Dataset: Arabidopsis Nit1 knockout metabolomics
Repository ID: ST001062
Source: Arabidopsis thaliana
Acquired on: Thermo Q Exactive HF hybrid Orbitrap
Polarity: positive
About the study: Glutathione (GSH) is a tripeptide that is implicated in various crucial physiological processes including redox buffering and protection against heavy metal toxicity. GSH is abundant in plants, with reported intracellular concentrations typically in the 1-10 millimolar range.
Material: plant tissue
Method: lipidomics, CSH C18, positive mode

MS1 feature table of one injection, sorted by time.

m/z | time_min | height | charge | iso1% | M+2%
214.146 | 11.51 | 4.0e5 | - | - | -
213.231 | 11.51 | 3.4e5 | - | - | -
218.122 | 11.51 | 3.3e5 | - | - | -
135.084 | 11.52 | 3.7e5 | - | - | -
880.834 | 11.52 | 3.5e5 | 1 | 63 | -
851.762 | 11.54 | 3.6e5 | - | - | -
191.071 | 11.56 | 1.6e6 | - | - | -
545.509 | 11.56 | 1.4e6 | 1 | 36 | -
367.268 | 11.56 | 1.1e6 | - | - | -
380.280 | 11.56 | 9.0e5 | 1 | 23 | -
323.197 | 11.56 | 7.4e5 | 1 | 22 | -
352.249 | 11.56 | 6.6e5 | 1 | 21 | -
279.145 | 11.56 | 6.2e5 | - | - | -
279.141 | 11.56 | 6.2e5 | - | - | -
338.342 | 11.56 | 5.3e5 | 1 | 16 | -
243.211 | 11.56 | 4.4e5 | - | - | -
532.440 | 11.56 | 4.3e5 | 1 | 36 | -
265.144 | 11.56 | 3.9e5 | - | - | -
206.894 | 11.56 | 3.5e5 | - | - | -
663.454 | 11.59 | 3.3e5 | - | - | -
214.071 | 11.59 | 3.9e5 | - | - | -
149.031 | 11.59 | 3.7e5 | - | - | -
214.102 | 11.60 | 1.6e6 | - | - | -
1059.000 | 11.63 | 4.8e5 | 1 | 81 | 35
214.031 | 11.63 | 3.8e5 | - | - | -
1034.926 | 11.63 | 3.2e5 | - | - | -
752.723 | 11.64 | 5.0e5 | - | - | -
367.336 | 11.65 | 4.7e5 | - | - | -
709.679 | 11.65 | 4.3e5 | - | - | -
271.242 | 11.66 | 7.2e5 | - | - | -
145.101 | 11.66 | 5.7e5 | - | - | -
751.709 | 11.67 | 9.8e5 | - | - | -
378.184 | 11.67 | 9.0e5 | - | - | -
371.308 | 11.67 | 8.1e5 | - | - | -
261.258 | 11.67 | 6.5e5 | - | - | -
725.798 | 11.67 | 5.1e5 | - | - | -
707.672 | 11.68 | 2.8e6 | 1 | 54 | -
181.422 | 11.68 | 1.9e6 | - | - | -
360.826 | 11.68 | 8.4e5 | - | - | -
131.086 | 11.68 | 6.6e5 | - | - | -
181.171 | 11.68 | 3.6e6 | 2 | 17 | -
257.227 | 11.68 | 3.5e6 | 1 | 20 | -
203.180 | 11.68 | 3.0e6 | 1 | 9 | -
386.378 | 11.68 | 2.9e6 | 1 | 35 | -
149.133 | 11.68 | 2.8e6 | - | - | -
189.164 | 11.68 | 2.6e6 | - | - | -
287.274 | 11.68 | 2.5e6 | - | - | -
219.211 | 11.68 | 2.3e6 | - | - | -
181.176 | 11.68 | 2.3e6 | 2 | 12 | -
233.227 | 11.68 | 2.3e6 | 1 | 12 | -
259.242 | 11.68 | 2.1e6 | 1 | 15 | -
285.258 | 11.68 | 2.0e6 | - | - | -
313.289 | 11.68 | 1.9e6 | - | - | -
273.258 | 11.68 | 1.8e6 | - | - | -
205.195 | 11.68 | 1.6e6 | - | - | -
217.195 | 11.68 | 1.6e6 | - | - | -
247.242 | 11.68 | 1.6e6 | - | - | -
301.289 | 11.68 | 1.5e6 | - | - | -
215.180 | 11.68 | 1.5e6 | - | - | -
378.176 | 11.68 | 1.4e6 | - | - | -
360.834 | 11.68 | 1.4e6 | - | - | -
181.427 | 11.68 | 1.2e6 | - | - | -
201.164 | 11.68 | 1.1e6 | - | - | -
133.101 | 11.68 | 1.1e6 | - | - | -
245.227 | 11.68 | 1.0e6 | - | - | -
163.148 | 11.68 | 1.0e6 | - | - | -
193.195 | 11.68 | 9.4e5 | - | - | -
179.180 | 11.68 | 9.4e5 | - | - | -
299.274 | 11.68 | 8.8e5 | - | - | -
737.696 | 11.68 | 7.6e5 | 1 | 39 | -
220.214 | 11.68 | 7.3e5 | - | - | -
241.195 | 11.68 | 7.1e5 | - | - | -
159.117 | 11.68 | 7.1e5 | - | - | -
447.348 | 11.68 | 6.3e5 | - | - | -
187.148 | 11.68 | 3.7e5 | - | - | -
231.211 | 11.68 | 3.0e5 | - | - | -
229.195 | 11.69 | 1.8e6 | - | - | -
367.409 | 11.70 | 9.4e5 | - | - | -
745.628 | 11.71 | 1.1e6 | 1 | 74 | -
214.101 | 11.72 | 1.4e6 | - | - | -
308.208 | 11.73 | 3.1e5 | - | - | -
886.838 | 11.74 | 8.1e5 | 1 | 89 | 32
279.145 | 11.75 | 4.7e5 | - | - | -
276.199 | 11.75 | 3.3e5 | - | - | -
324.217 | 11.76 | 6.7e5 | - | - | -
226.952 | 11.77 | 8.9e5 | - | - | -
978.905 | 11.77 | 6.2e5 | 1 | 86 | 37
216.923 | 11.78 | 8.7e5 | - | - | -
279.174 | 11.78 | 4.8e5 | - | - | -
303.147 | 11.78 | 3.3e5 | - | - | -
258.150 | 11.78 | 3.2e5 | - | - | -
142.004 | 11.79 | 3.2e5 | - | - | -
302.145 | 11.80 | 2.7e6 | - | - | -
874.839 | 11.80 | 6.2e5 | 1 | 51 | -
579.294 | 11.80 | 5.2e5 | - | - | -
383.368 | 11.80 | 3.7e5 | - | - | -
545.509 | 11.81 | 7.3e5 | 1 | 38 | -
130.161 | 11.83 | 6.1e5 | - | - | -
135.084 | 11.83 | 3.8e5 | - | - | -
908.866 | 11.83 | 1.0e6 | 1 | 65 | 19
317.115 | 11.83 | 6.9e5 | - | - | -
731.669 | 11.83 | 4.0e5 | 1 | 63 | -
913.820 | 11.83 | 3.8e5 | - | - | -
214.102 | 11.86 | 1.6e6 | - | - | -
214.109 | 11.88 | 3.9e5 | - | - | -
163.133 | 11.89 | 2.0e6 | - | - | -
435.322 | 11.89 | 3.2e5 | 1 | 23 | -
214.106 | 11.92 | 6.6e5 | - | - | -
981.278 | 11.92 | 4.2e5 | - | - | -
663.454 | 11.93 | 3.3e5 | - | - | -
218.121 | 11.93 | 3.3e5 | - | - | -
1127.064 | 11.94 | 1.5e6 | 1 | 85 | 37
135.084 | 11.94 | 4.1e5 | - | - | -
371.241 | 11.95 | 3.7e5 | - | - | -
914.870 | 11.96 | 1.3e6 | 1 | 64 | -
752.728 | 11.96 | 3.9e5 | - | - | -
130.161 | 11.98 | 7.4e5 | - | - | -
369.352 | 11.98 | 1.6e6 | 1 | 26 | -
954.900 | 11.98 | 5.1e5 | 1 | 85 | 21
916.881 | 11.98 | 4.6e5 | - | - | -
1017.289 | 11.98 | 4.5e5 | 2 | 178 | -
608.671 | 11.98 | 3.6e5 | - | - | -
131.163 | 11.99 | 3.1e6 | - | - | -
214.080 | 11.99 | 1.9e6 | - | - | -
988.805 | 12.00 | 5.6e5 | 1 | 61 | -
545.509 | 12.00 | 4.7e5 | 1 | 22 | -
214.035 | 12.00 | 4.2e5 | - | - | -
213.231 | 12.01 | 3.8e5 | - | - | -
214.953 | 12.01 | 3.1e5 | - | - | -
1054.299 | 12.02 | 7.3e5 | 2 | 203 | -
1025.316 | 12.04 | 7.0e5 | 2 | 121 | -
149.017 | 12.04 | 4.8e5 | - | - | -
214.109 | 12.05 | 4.7e5 | - | - | -
1091.309 | 12.06 | 1.3e6 | 2 | 201 | -
149.029 | 12.06 | 4.3e5 | - | - | -
279.174 | 12.07 | 7.1e5 | - | - | -
1061.824 | 12.07 | 5.8e5 | 2 | 158 | -
1195.125 | 12.08 | 3.8e5 | 1 | 64 | -
1128.317 | 12.09 | 1.9e6 | 2 | 220 | -
1099.335 | 12.09 | 9.5e5 | 2 | 129 | -
160.023 | 12.09 | 6.9e5 | - | - | -
613.572 | 12.09 | 4.4e5 | 1 | 51 | -
214.148 | 12.09 | 4.1e5 | - | - | -
947.856 | 12.09 | 3.9e5 | 1 | 55 | -
942.902 | 12.10 | 2.7e6 | 1 | 78 | 27
1165.327 | 12.11 | 2.1e6 | - | - | -
1136.344 | 12.11 | 1.1e6 | 2 | 151 | -
1138.841 | 12.11 | 6.4e5 | - | - | -
532.440 | 12.11 | 5.8e5 | 1 | 46 | -
121.029 | 12.11 | 5.6e5 | - | - | -
279.174 | 12.12 | 5.1e5 | - | - | -
982.932 | 12.12 | 3.8e5 | 1 | 65 | -
545.510 | 12.12 | 3.3e5 | - | - | -
131.163 | 12.13 | 3.5e6 | - | - | -
1173.352 | 12.13 | 1.2e6 | 1 | 102 | 72
1174.851 | 12.13 | 1.1e6 | 2 | 77 | -
132.138 | 12.13 | 8.4e5 | - | - | -
535.431 | 12.14 | 9.1e5 | 1 | 53 | -
149.031 | 12.15 | 3.8e5 | - | - | -
149.017 | 12.15 | 4.8e5 | - | - | -
996.948 | 12.16 | 1.1e6 | 1 | 62 | 30
970.933 | 12.18 | 2.3e6 | 1 | 63 | 26
151.028 | 12.19 | 4.5e5 | - | - | -
214.113 | 12.19 | 3.1e5 | - | - | -
149.030 | 12.21 | 4.6e5 | - | - | -
239.225 | 12.21 | 3.3e5 | - | - | -
214.032 | 12.23 | 4.0e5 | - | - | -
998.964 | 12.24 | 1.5e6 | 1 | 91 | 28
121.029 | 12.24 | 5.5e5 | - | - | -
613.572 | 12.25 | 3.0e5 | - | - | -
214.146 | 12.25 | 4.3e5 | - | - | -
149.030 | 12.26 | 5.0e5 | - | - | -
192.074 | 12.27 | 3.1e5 | - | - | -
130.161 | 12.28 | 9.3e5 | - | - | -
132.138 | 12.28 | 8.1e5 | - | - | -
149.017 | 12.28 | 5.0e5 | - | - | -
1026.996 | 12.30 | 4.7e5 | 1 | 99 | -
371.316 | 12.30 | 3.2e5 | - | - | -
227.207 | 12.30 | 4.7e5 | - | - | -
367.336 | 12.32 | 1.8e6 | 1 | 20 | -
211.194 | 12.32 | 1.6e6 | - | - | -
479.393 | 12.32 | 1.6e6 | 1 | 20 | -
225.210 | 12.32 | 1.1e6 | - | - | -
1042.990 | 12.32 | 4.7e5 | 1 | 90 | -
213.191 | 12.32 | 4.4e5 | - | - | -
283.275 | 12.32 | 5.3e5 | - | - | -
130.154 | 12.32 | 3.2e5 | - | - | -
132.138 | 12.35 | 9.2e5 | - | - | -
175.148 | 12.37 | 3.2e5 | - | - | -
147.117 | 12.37 | 3.1e5 | - | - | -
1115.085 | 12.37 | 2.3e6 | 1 | 93 | 32
492.405 | 12.37 | 1.1e6 | - | - | -
1129.099 | 12.37 | 8.6e5 | 1 | 68 | -
130.162 | 12.37 | 7.8e5 | - | - | -
279.145 | 12.37 | 7.4e5 | - | - | -
161.133 | 12.37 | 5.3e5 | - | - | -
1073.022 | 12.37 | 4.8e5 | - | - | -
135.117 | 12.37 | 4.4e5 | - | - | -
243.211 | 12.37 | 4.1e5 | - | - | -
281.165 | 12.40 | 2.2e6 | - | - | -
